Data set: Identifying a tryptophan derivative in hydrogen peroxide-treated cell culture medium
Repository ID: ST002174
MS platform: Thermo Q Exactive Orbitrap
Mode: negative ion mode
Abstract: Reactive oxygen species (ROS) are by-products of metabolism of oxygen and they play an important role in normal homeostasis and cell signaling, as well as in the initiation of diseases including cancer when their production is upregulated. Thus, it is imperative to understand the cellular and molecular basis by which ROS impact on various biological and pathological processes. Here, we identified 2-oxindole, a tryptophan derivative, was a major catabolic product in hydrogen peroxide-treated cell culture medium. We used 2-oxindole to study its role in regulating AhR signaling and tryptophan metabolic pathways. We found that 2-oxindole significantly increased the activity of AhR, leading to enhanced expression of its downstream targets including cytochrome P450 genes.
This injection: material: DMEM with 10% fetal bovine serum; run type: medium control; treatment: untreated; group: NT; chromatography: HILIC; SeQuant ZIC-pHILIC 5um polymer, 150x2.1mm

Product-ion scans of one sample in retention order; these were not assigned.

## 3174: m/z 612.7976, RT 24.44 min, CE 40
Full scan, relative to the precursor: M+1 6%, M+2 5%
612.7993:999 461.8022:780 120.9302:654 211.0956:651 157.1293:635 397.3005:579 64.9901:549

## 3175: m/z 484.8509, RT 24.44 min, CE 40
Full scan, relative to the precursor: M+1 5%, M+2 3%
461.7461:999 157.1273:920 277.1756:836 115.8740:796

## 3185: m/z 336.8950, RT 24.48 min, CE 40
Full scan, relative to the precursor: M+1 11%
217.1927:999 217.1674:363 170.1912:196 96.0870:180 324.2719:170 130.0230:147

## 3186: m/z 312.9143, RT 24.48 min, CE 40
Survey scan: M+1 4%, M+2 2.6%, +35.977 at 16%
216.0818:999 216.1078:222 175.1013:148 73.0132:118

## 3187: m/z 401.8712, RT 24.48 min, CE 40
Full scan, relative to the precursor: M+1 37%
216.0682:999 216.0949:948 279.3435:260 60.0659:214 183.8921:196 157.1297:195

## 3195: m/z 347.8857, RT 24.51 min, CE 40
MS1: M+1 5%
216.2232:999 188.9375:187 216.1980:176 279.3474:143

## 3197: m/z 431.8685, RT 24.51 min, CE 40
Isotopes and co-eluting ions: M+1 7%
73.6749:999 118.3182:789 119.5218:751 91.5909:726 62.7043:698

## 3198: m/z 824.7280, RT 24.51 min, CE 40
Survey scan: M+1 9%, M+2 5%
461.7821:999 628.4936:880 743.1411:827 441.6564:754 133.8867:638 161.1725:634

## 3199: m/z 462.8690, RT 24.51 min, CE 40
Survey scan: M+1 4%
215.5580:999 56.5675:102 88.3879:96 75.6073:85 65.1271:82 106.7170:82 67.8887:77 51.3100:76 62.1457:71 66.5485:70 85.4977:67

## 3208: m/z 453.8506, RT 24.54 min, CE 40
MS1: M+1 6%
218.9878:999 453.8529:682 219.0138:595 279.3422:442 157.1310:397 157.1447:356 275.3366:325 126.9294:317 274.9722:310

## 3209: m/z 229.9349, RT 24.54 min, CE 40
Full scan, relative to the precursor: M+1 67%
189.9415:999 165.5899:687 69.6943:679 62.6781:644 157.1355:621 221.7390:605 74.9182:539

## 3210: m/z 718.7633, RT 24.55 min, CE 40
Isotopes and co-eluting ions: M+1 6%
215.0207:999 214.9944:586 368.2856:112 50.9522:99 59.9592:98

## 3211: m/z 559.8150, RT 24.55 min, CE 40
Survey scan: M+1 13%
215.0083:999 559.8135:201 186.9978:95 350.2632:78 338.9808:76 318.1915:74 133.8848:71 379.6913:69 54.9874:67

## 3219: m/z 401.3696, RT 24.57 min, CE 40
303.6472:999 187.0028:644 279.3372:636 78.2941:550 148.5307:509 103.3991:508 68.4719:497 78.3246:495 95.9934:487 203.6433:487

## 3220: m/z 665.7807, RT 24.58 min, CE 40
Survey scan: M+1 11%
665.7837:999 226.2639:842 279.3413:834 461.7699:752 298.3720:686 112.0969:567

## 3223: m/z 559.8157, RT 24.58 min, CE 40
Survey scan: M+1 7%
215.0151:999 214.9884:854 559.8146:222 461.7925:150 380.9788:142 186.9986:135 182.2146:134 177.0651:126 191.2209:118 86.9743:117 191.8079:113 401.8517:113 55.0030:108

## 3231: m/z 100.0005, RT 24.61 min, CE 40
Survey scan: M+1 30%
60.0078:999 66.1803:301 78.2932:272 84.4842:270 52.6732:261

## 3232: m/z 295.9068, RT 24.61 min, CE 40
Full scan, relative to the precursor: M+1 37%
219.6848:999 274.4531:242 78.1749:228 156.7554:212 81.1989:211 194.6104:206 64.7211:193 182.0618:193 189.1028:186 56.3371:184 127.3771:182 72.2200:179

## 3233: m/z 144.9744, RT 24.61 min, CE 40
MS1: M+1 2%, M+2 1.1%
69.8363:999 88.3849:971 82.9997:744 73.3596:728 53.8603:644 56.1399:637 88.3301:631 71.9863:615

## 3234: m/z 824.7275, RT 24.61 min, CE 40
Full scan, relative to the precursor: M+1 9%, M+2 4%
709.7941:999 279.3578:895 628.5355:764 353.5570:698 65.7244:687 137.3932:647 89.6693:609 55.4254:585 57.3150:564

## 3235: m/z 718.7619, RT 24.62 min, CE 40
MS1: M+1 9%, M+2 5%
186.9996:999 461.7624:975 628.5388:962 718.7585:859 709.7590:814 556.0417:773 129.8441:770 57.0375:723 556.5771:716 131.0494:712 452.5097:707 61.9306:678 85.0479:631

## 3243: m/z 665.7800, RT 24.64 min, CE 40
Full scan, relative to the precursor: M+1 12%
215.0218:999 214.9952:652 359.3489:124 92.8827:112 68.0283:111 300.3192:107

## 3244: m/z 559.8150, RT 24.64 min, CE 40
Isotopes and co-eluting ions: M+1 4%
559.8160:999 186.9964:618 341.7936:544 508.3760:519 157.1356:432 217.9224:412

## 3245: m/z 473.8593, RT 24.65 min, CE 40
215.9147:999 215.9402:174 461.7736:134 212.9606:125 424.0254:121 228.9601:108 409.2228:107 75.1100:102 201.2379:96 97.1055:95 66.0136:93

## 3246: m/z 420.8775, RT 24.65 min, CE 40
400.8696:999 61.0870:920 64.0213:850 203.9104:830

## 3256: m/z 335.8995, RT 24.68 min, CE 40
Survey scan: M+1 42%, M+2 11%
226.2627:999 279.3420:709 219.9138:557 314.0933:530

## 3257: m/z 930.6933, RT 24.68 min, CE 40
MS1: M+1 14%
279.3433:999 905.0715:800 709.9980:769 529.5964:763 880.3678:738 59.0091:717 103.9680:711 461.7414:691 107.0612:649

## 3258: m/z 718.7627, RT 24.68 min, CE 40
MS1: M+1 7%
214.9323:999 196.0871:81 667.3796:79 519.2910:71 194.7660:71 60.0210:65

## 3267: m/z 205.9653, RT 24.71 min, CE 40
205.9659:999 60.0081:548 138.9469:387 75.9993:358 186.9962:354

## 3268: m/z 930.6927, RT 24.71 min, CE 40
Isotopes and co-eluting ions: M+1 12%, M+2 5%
534.0152:999 523.4164:933 625.2379:900 560.6619:856 226.2655:795 127.1052:766 203.1258:736

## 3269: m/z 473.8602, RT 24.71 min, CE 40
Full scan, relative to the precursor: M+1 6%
279.3473:999 187.0043:904 82.9773:785 60.9603:668 96.9187:667

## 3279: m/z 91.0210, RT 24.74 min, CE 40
74.9896:999 59.9663:181 75.9614:148 91.0210:145 79.8755:89

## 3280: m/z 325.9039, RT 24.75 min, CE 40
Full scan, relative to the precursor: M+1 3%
303.6032:999 279.3419:506 230.3240:486 54.6601:482 182.7551:481 62.6772:470 57.4467:462 199.4355:446 169.9880:425 285.9453:424 57.6359:413 82.7153:393

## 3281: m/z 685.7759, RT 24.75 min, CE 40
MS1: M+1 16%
215.2409:999 215.2162:145 628.5441:121 267.0253:82 90.0780:75

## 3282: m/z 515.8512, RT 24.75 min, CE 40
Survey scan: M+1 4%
353.5327:999 97.7408:835 311.0474:832 88.3929:743 123.1863:724 204.6011:712 316.4854:712 84.5182:704 279.3416:696

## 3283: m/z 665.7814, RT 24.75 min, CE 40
186.9916:999 461.7562:979 157.1237:973 64.9526:743 56.9865:735 52.0003:730 186.0439:702 133.8801:699

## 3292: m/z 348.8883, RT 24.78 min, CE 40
214.7566:999 214.7821:138 69.8348:67 162.4503:67 100.5630:66 61.7344:66 62.6762:65 110.6500:64 116.3937:64 87.2494:61

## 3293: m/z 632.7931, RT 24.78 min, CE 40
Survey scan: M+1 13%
186.9983:999 226.2685:876 172.9155:779 67.0948:728 110.8915:678

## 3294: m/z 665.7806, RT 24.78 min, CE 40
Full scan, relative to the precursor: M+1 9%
216.0298:999 114.9768:101 154.0003:94 81.9497:89 50.9388:85 58.9737:84

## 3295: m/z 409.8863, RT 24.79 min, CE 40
216.0326:999 216.0064:493 152.8067:167 226.2687:130 97.0450:124
